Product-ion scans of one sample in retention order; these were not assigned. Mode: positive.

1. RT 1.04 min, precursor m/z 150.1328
vs (> 70 %): 135.104 | s (30–70 %): 134.096 | m (10–30 %): 120.080,134.939 | w (≤ 10 %): 91.050,105.069,107.073,116.931,121.086,121.974,132.079,133.087,136.104,137.031,148.110

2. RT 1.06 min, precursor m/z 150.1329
vs (> 70 %): 135.103 | s (30–70 %): 120.080,134.097 | m (10–30 %): 91.961,94.065,106.067,107.078,108.070,122.020,133.968,134.942,136.105,148.111 | w (≤ 10 %): 118.063,120.106,120.163

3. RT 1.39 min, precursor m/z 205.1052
vs (> 70 %): 118.065,144.080 | s (30–70 %): 115.054,132.080,142.062,146.060 | m (10–30 %): 91.054,105.067,116.047,116.935,117.057,119.062,120.096,129.053,143.072,144.042,147.060,151.006,155.059,159.091,170.053,200.945

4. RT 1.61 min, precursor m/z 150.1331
vs (> 70 %): 135.103 | s (30–70 %): 134.095 | m (10–30 %): 106.061,120.080,133.087,136.107 | w (≤ 10 %): 93.068,95.073,105.071,107.081,116.930,118.060,119.070,134.944,135.924,137.166,148.112

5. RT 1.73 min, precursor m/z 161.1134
vs (> 70 %): 115.053,143.071,144.080 | s (30–70 %): 127.051,155.063 | m (10–30 %): 98.960,101.040,101.944,103.059,116.043,116.062,116.931,116.973,117.064,118.068,128.059,132.077,134.938,142.064,142.981,145.078,156.066

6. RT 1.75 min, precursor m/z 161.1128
vs (> 70 %): 143.073 | s (30–70 %): 115.055,127.053 | m (10–30 %): 101.950,116.059,117.060,118.071,128.057,129.051,142.064,144.080,145.063,145.082,148.966,155.061,156.073 | w (≤ 10 %): 102.047,103.054,118.910,126.059,154.907,156.195

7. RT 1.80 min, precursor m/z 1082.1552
vs (> 70 %): 144.080,161.107 | m (10–30 %): 109.855,145.082,162.110 | w (≤ 10 %): 113.038,115.054,117.072,118.065,120.078,143.069,160.031,161.976,163.112,195.095,239.121,713.658,814.676,922.034,922.983,945.172

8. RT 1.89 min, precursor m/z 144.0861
vs (> 70 %): 115.052,117.057 | m (10–30 %): 91.054,101.036,103.056,106.960,118.069,128.052,142.063 | w (≤ 10 %): 89.040,102.045,115.964,116.058,120.939,126.044,127.028,127.053,131.047,133.977,134.938,138.957,140.050

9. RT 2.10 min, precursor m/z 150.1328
vs (> 70 %): 135.102 | s (30–70 %): 120.081,134.095 | m (10–30 %): 136.105 | w (≤ 10 %): 92.047,94.063,100.948,105.056,106.063,107.071,108.079,109.084,113.981,116.931,122.091,134.940,138.091

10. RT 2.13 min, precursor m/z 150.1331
vs (> 70 %): 135.104 | s (30–70 %): 134.095 | m (10–30 %): 120.080,136.108 | w (≤ 10 %): 89.950,104.047,106.067,107.067,108.077,113.975,116.930,117.072,118.063,119.073,122.023,122.108,133.012,134.910

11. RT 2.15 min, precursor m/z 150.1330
vs (> 70 %): 135.102 | s (30–70 %): 120.080,134.096 | m (10–30 %): 121.083,136.107 | w (≤ 10 %): 94.063,105.052,108.079,109.018,116.930,116.954,134.137,134.943,137.022,137.115,138.088,139.004

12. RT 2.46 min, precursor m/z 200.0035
vs (> 70 %): 122.948,140.957 | s (30–70 %): 138.951,158.969,176.980 | m (10–30 %): 112.955,115.001,116.932,119.960,120.956,120.983,121.941,123.945,134.936,137.960,141.955,146.940,156.964,159.943,168.926,168.964,194.998

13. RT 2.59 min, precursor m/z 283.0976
vs (> 70 %): 136.061 | m (10–30 %): 109.101,115.868,125.985,134.940,137.063,138.997,157.082,165.058,169.045,169.928,182.943,185.927,194.132,195.118,213.923,224.930,228.884,229.909,252.895,260.904,267.891

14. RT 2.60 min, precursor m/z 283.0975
vs (> 70 %): 136.062 | m (10–30 %): 99.040,119.038,217.970 | w (≤ 10 %): 127.006,131.048,137.065,138.063,142.062,154.088,171.955,193.899,193.938,200.923,201.846,205.913,209.867,211.939,216.094,260.904,268.181,272.168

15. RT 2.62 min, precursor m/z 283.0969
vs (> 70 %): 136.061 | m (10–30 %): 112.049,210.948,226.925,260.917 | w (≤ 10 %): 120.037,121.097,135.957,137.057,137.062,139.108,164.922,183.913,185.138,192.966,215.024,225.189,226.901,254.162,260.943,261.923,274.227

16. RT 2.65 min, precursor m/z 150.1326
vs (> 70 %): 135.103 | s (30–70 %): 134.096 | m (10–30 %): 106.062,120.080,136.105 | w (≤ 10 %): 94.061,104.049,107.074,118.066,121.081,121.976,122.020,132.082,135.864,135.975,136.059,136.180,137.022,148.110

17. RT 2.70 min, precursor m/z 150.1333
vs (> 70 %): 135.103 | s (30–70 %): 134.096 | m (10–30 %): 136.104 | w (≤ 10 %): 91.052,101.902,104.047,105.055,107.070,117.068,118.041,118.065,120.079,121.081,122.023,138.091,148.110

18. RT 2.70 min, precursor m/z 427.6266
vs (> 70 %): 136.061 | s (30–70 %): 112.048 | m (10–30 %): 152.058,187.110,190.085,191.069,192.073,200.044,216.089,217.091,240.104,260.121,268.099,276.152,297.212,307.071,359.298,370.922,376.095,410.261,412.110 | w (≤ 10 %): 112.075

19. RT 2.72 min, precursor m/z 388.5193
vs (> 70 %): 136.060 | s (30–70 %): 112.049,129.102,216.084 | m (10–30 %): 62.973,104.108,107.049,132.059,135.030,152.052,195.073,213.169,231.084,264.209,285.352,293.845,300.912,325.175,344.174,344.895,372.191,386.216

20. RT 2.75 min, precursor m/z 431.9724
vs (> 70 %): 136.061 | s (30–70 %): 112.050 | m (10–30 %): 95.025,97.100,127.048,130.049,131.077,152.056,181.098,200.111,205.102,216.091,259.095,265.988,302.201,327.912,340.191,341.014,349.143,370.941,389.214,425.685

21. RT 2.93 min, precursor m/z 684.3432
vs (> 70 %): 116.070 | m (10–30 %): 114.054,117.072,151.094,244.124,245.077,335.083,414.849,457.199,457.761,477.314,478.850,555.342,580.295,602.748,609.573,629.830,646.283,650.165,661.612,672.251,678.960

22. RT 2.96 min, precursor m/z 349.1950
vs (> 70 %): 130.045,130.065,158.996,165.135,186.119,207.151,221.022,226.143,233.069,245.076,283.120,305.100,305.911,315.204,323.949 | s (30–70 %): 112.083,191.085,200.075,211.980,235.116,253.129,311.095

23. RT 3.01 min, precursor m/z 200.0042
vs (> 70 %): 158.969 | s (30–70 %): 120.953,150.956,156.962,176.981 | m (10–30 %): 94.940,96.937,110.959,112.955,123.005,127.008,132.965,138.952,140.956,143.072,145.069,147.082,155.977,167.007,168.967,174.971,194.991

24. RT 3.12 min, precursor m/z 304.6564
vs (> 70 %): 120.079 | s (30–70 %): 103.055,134.056,229.059 | m (10–30 %): 117.996,118.060,119.005,121.084,141.052,149.039,160.991,168.076,172.093,184.072,185.029,198.041,201.062,212.005,258.153,259.044,266.933,272.142

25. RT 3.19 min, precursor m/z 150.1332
vs (> 70 %): 134.096,135.103 | s (30–70 %): 136.107 | m (10–30 %): 106.064,120.079 | w (≤ 10 %): 93.070,94.064,97.010,103.052,104.011,105.063,107.074,108.083,116.928,117.053,118.062,119.074,122.943,124.076,129.168,134.939,148.110

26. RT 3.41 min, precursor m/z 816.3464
vs (> 70 %): 136.061,143.034,400.158,436.062,464.038,610.562 | s (30–70 %): 112.052,186.084,329.157,524.196,569.022,590.208,590.262,615.771,632.216,639.739,680.076,698.983,719.745,724.173,771.803,800.275

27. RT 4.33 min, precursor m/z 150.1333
vs (> 70 %): 135.104 | s (30–70 %): 134.095 | m (10–30 %): 120.080,136.106 | w (≤ 10 %): 79.064,81.075,90.033,105.055,105.069,106.062,107.072,108.081,109.089,115.059,116.063,118.066,119.072,121.084,122.095,131.084,132.083,133.092

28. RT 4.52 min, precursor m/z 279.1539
vs (> 70 %): 141.046 | s (30–70 %): 128.059,142.051 | m (10–30 %): 105.067,121.066,127.028,143.039,143.089,160.087,160.997,161.131,168.063,190.091,194.906,195.034,198.082,200.021,202.073,213.053,213.123,243.093,279.155

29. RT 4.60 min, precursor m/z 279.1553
vs (> 70 %): 141.048 | s (30–70 %): 142.048 | m (10–30 %): 114.039,127.033,128.051,129.044,129.069,133.097,140.041,143.044,144.055,145.067,147.080,167.914,168.060,169.100,171.083,175.073,184.953,201.056,213.926,277.141

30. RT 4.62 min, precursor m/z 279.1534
vs (> 70 %): 141.048 | m (10–30 %): 106.969,109.099,113.065,128.064,131.078,137.096,139.028,147.114,152.062,156.057,158.964,160.085,161.048,163.031,168.061,172.998,194.002,202.954,209.000,213.045,258.080

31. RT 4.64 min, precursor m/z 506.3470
vs (> 70 %): 120.085,157.087,178.111,195.068,206.190,208.020,233.116,260.137,261.117,263.108,268.902,286.216,287.218,291.151,294.826,307.103,317.850,382.071,407.919,408.293,433.212,445.228

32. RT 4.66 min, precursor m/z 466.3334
vs (> 70 %): 337.254 | s (30–70 %): 158.080,319.238,412.286 | m (10–30 %): 121.099,127.031,133.105,187.109,199.148,201.044,210.133,211.151,215.182,224.128,225.161,229.174,243.198,252.168,293.222,338.254,339.264,413.287

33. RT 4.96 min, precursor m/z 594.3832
vs (> 70 %): 104.105 | s (30–70 %): 235.140,345.161,418.883,446.256 | m (10–30 %): 107.965,135.049,170.073,178.111,211.053,225.090,247.170,279.199,291.190,348.114,348.935,404.477,406.304,457.803,460.191,533.279,535.206

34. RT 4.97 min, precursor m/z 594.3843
vs (> 70 %): 104.105 | s (30–70 %): 109.103,132.105,135.079,138.060,163.108,193.160,209.075,212.919,279.163,291.124,291.163,293.125,319.188,334.209,367.847,381.219,413.359,420.780,439.188,522.256,531.254

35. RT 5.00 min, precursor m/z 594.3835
vs (> 70 %): 104.106,132.102 | s (30–70 %): 171.106,179.144,290.042,303.193,313.226,323.148,396.148,576.362,577.347 | m (10–30 %): 223.164,239.140,260.051,295.160,337.057,363.172,363.657,377.233,385.084,468.448,542.373

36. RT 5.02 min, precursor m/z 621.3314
vs (> 70 %): 459.256,470.894,563.228 | s (30–70 %): 143.049,147.081,149.088,174.134,218.109,239.936,267.078,295.019,301.307,308.892,327.190,356.156,375.908,384.394,403.179,420.309,470.670,481.744,559.249

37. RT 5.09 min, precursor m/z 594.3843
vs (> 70 %): 104.106 | m (10–30 %): 123.113,132.101,235.137,274.139,322.994,337.185,346.178,347.171,371.015,373.049,384.096,417.977,453.272,456.894,576.351,576.405,577.358 | w (≤ 10 %): 105.106,253.110,294.136,324.989

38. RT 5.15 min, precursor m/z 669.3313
vs (> 70 %): 147.113,160.079,173.124,183.093,228.056,248.041,267.109,277.188,279.118,281.092,349.195,353.197,360.218,365.191,367.088,384.228,405.226,507.253,576.012,604.170,634.028,667.375

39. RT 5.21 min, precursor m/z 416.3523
vs (> 70 %): 144.100 | s (30–70 %): 121.101,135.117,219.211,237.222,339.250,340.255 | m (10–30 %): 85.026,95.082,111.078,137.131,139.110,147.022,153.129,163.146,205.130,212.070,222.905,242.020,284.197,297.213,303.116

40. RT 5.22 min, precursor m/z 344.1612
vs (> 70 %): 156.036,311.063 | s (30–70 %): 147.030,149.013,228.056,263.120,293.053 | m (10–30 %): 98.977,105.071,131.014,139.077,154.057,170.991,181.089,182.095,185.041,191.045,207.106,217.102,237.060,307.161,337.134

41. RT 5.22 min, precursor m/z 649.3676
vs (> 70 %): 233.189 | s (30–70 %): 135.116,163.060,215.181,216.184,307.226,325.241 | m (10–30 %): 109.099,121.098,131.087,145.104,149.134,151.111,177.127,187.147,190.168,205.160,205.197,231.172,234.192,251.204,326.245

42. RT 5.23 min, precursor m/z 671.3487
vs (> 70 %): 669.307 | s (30–70 %): 145.048,257.190,384.159,436.104,453.205,531.705,579.151 | m (10–30 %): 113.055,195.099,235.134,243.092,314.132,323.201,343.142,349.222,361.206,383.149,427.230,432.231,596.948,604.269

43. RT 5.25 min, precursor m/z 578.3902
vs (> 70 %): 560.353 | s (30–70 %): 104.106,254.144,406.221,561.355 | m (10–30 %): 105.112,175.078,180.138,181.106,226.964,227.081,265.110,280.036,281.012,294.044,352.151,389.199,391.129,436.470,455.304,491.572,501.056

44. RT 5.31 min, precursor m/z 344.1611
vs (> 70 %): 263.121,293.053 | s (30–70 %): 147.028,156.034,182.094,191.101,203.023,228.056,307.162,311.060 | m (10–30 %): 109.103,119.016,148.066,184.091,185.138,191.034,199.057,217.038,233.112,235.125,254.118,289.154

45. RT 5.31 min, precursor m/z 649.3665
vs (> 70 %): 215.179,233.189 | s (30–70 %): 135.116,145.050,149.131,647.320 | m (10–30 %): 117.066,121.099,127.112,133.098,145.101,147.114,161.136,163.059,187.147,205.195,216.091,216.188,277.180,325.236,368.118,469.278

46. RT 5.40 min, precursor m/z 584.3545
vs (> 70 %): 184.073 | m (10–30 %): 104.106,105.112,131.087,165.089,167.066,186.078,258.123,280.155,294.116,307.131,312.144,335.703,357.170,385.209,394.217,395.170,506.062,508.747,563.373,566.327,567.324

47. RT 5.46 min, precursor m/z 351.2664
vs (> 70 %): 145.098 | s (30–70 %): 95.084,105.072,107.083,119.086,121.104,123.114,147.116,157.100,161.131,171.122,175.144,259.209 | m (10–30 %): 117.068,131.085,149.134,157.023,161.049,173.130,176.046,215.186,289.172

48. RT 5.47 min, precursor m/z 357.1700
vs (> 70 %): 276.131 | s (30–70 %): 156.037,158.997,228.060,237.060,348.149 | m (10–30 %): 119.086,133.100,141.030,147.029,149.013,190.048,194.096,195.105,209.044,229.053,275.124,293.055,306.145,311.066,313.144,353.072

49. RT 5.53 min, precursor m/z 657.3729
vs (> 70 %): 333.241 | s (30–70 %): 127.036,145.048,161.130,189.127,259.205 | m (10–30 %): 97.027,105.068,119.084,125.064,135.112,157.102,159.114,163.061,174.136,175.108,177.034,185.133,201.078,334.243,385.214,477.287

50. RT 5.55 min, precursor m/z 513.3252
vs (> 70 %): 173.134,175.146,259.204 | s (30–70 %): 111.116,121.096,143.082,147.117,161.132,163.146,171.114,217.194,241.192 | m (10–30 %): 109.098,133.099,149.130,163.115,175.120,176.156,177.122,184.073,231.214,315.158

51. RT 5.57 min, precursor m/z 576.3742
vs (> 70 %): 104.106 | s (30–70 %): 132.102 | m (10–30 %): 105.071,123.118,125.093,172.060,193.085,197.927,259.088,281.042,302.008,318.102,321.365,345.150,351.185,386.260,408.820,411.185,469.068,495.330,510.274,560.361

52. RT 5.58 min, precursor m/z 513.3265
vs (> 70 %): 184.072 | s (30–70 %): 104.105 | m (10–30 %): 98.986,99.042,105.106,138.105,147.116,161.135,170.079,175.144,203.183,205.154,215.141,217.201,259.204,260.203,318.194,351.260,496.065,498.289,510.272,511.356

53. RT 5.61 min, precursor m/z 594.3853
vs (> 70 %): 176.092,306.154 | s (30–70 %): 132.101,294.146,346.185,386.214,387.221 | m (10–30 %): 104.107,132.128,150.142,156.099,276.145,293.142,307.157,348.202,358.183,404.227,407.220,428.228,429.243,449.226,577.356

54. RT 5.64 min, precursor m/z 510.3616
vs (> 70 %): 104.105 | s (30–70 %): 132.100,291.137 | m (10–30 %): 91.052,127.040,143.006,177.032,193.058,194.096,197.035,252.143,273.102,279.061,289.100,289.208,333.170,333.226,347.963,351.245,362.918,371.840,399.168

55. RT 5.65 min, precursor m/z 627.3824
vs (> 70 %): 285.240 | s (30–70 %): 211.207 | m (10–30 %): 163.059,212.212,229.214,286.246,303.252,356.208,625.358 | w (≤ 10 %): 123.074,127.038,135.051,137.132,139.073,185.035,213.207,249.181,286.130,351.144,367.112,445.191,457.954

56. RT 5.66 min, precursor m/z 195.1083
vs (> 70 %): 121.028 | m (10–30 %): 95.050,100.935,116.003,119.088,122.026,128.983,138.955,139.040,150.064,151.006,156.963,167.069,174.974,178.029 | w (≤ 10 %): 133.035

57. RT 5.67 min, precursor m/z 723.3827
vs (> 70 %): 437.196 | s (30–70 %): 119.086,179.066,264.133,268.220,279.161,335.211,346.157,355.213,387.215,435.236,438.210,468.241,548.909,561.304,657.326,721.156 | m (10–30 %): 207.143,309.171,312.160,413.173,639.302

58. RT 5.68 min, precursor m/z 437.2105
vs (> 70 %): 127.028,137.027,137.101,149.057,153.041,157.065,173.135,191.042,197.083,219.097,223.096,228.060,246.081,251.123,263.124,264.165,265.136,321.972,342.962,351.950,363.259,375.286

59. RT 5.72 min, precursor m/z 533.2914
vs (> 70 %): 373.232,531.289 | s (30–70 %): 105.079,158.052,171.077,177.132,201.010,202.078,203.047,211.198,261.207,264.061,270.124,275.112,291.157,309.013,310.271,321.072,361.100,375.124,388.081,473.252

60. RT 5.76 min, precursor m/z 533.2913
vs (> 70 %): 275.123,293.051,371.220 | s (30–70 %): 147.082,157.025,193.091,195.037,203.047,207.077,209.078,212.076,229.125,243.096,259.083,261.143,277.118,289.188,357.110,369.988,370.176,471.299,491.246

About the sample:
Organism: Acropora yongei
Instrument: maXis
Extract: 70% methanol
Material: coral tissue extract
Method: C18 UPLC, positive ESI, maXis Q-TOF
Dataset: Coral response to environmental and endogenous stimuli
Repository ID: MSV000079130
